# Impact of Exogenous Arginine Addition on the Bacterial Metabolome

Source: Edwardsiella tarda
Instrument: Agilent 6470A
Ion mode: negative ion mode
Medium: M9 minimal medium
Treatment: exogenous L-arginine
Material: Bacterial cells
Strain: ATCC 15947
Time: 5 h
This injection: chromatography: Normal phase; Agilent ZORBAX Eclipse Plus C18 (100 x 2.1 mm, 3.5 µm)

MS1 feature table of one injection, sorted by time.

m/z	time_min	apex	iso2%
390.2396	6.86	2.4e6	-
600.2172	6.86	9.7e5	-
267.1964	6.86	5.3e5	-
533.0231	6.86	5.1e5	-
495.2363	6.87	1.1e6	-
338.1947	6.87	8.5e5	-
438.9819	6.87	5.8e5	-
292.1894	6.87	5.2e5	-
412.9664	6.88	8.1e5	-
402.8935	6.88	7.1e5	-
309.0765	6.88	6.8e5	-
368.9771	6.89	1.6e6	-
362.1762	6.89	5.7e5	-
425.9089	6.89	5.2e5	-
436.1713	6.89	5.0e5	-
395.2198	6.89	4.7e5	-
368.1840	6.90	2.7e6	-
291.1600	6.90	1.0e6	-
227.1283	6.90	5.5e5	-
112.9797	6.90	5.1e5	-
334.9062	6.91	8.0e5	-
309.1704	6.91	5.8e5	-
229.1803	6.92	5.9e5	-
258.1498	6.93	1.9e6	-
602.2328	6.94	2.7e6	-
412.2103	6.94	1.8e6	-
670.2208	6.94	1.6e6	-
566.1825	6.94	1.1e6	-
524.2157	6.94	7.6e5	-
431.1970	6.94	6.7e5	-
179.1068	6.94	4.8e5	-
738.2091	6.95	6.4e5	-
116.5643	6.95	5.4e5	-
560.9961	6.95	4.8e5	-
249.1492	6.96	1.1e6	-
478.2572	6.97	1.3e6	-
232.9837	6.97	1.0e6	-
164.9262	6.97	8.7e5	-
187.1331	6.97	7.2e5	-
267.1965	6.97	6.9e5	-
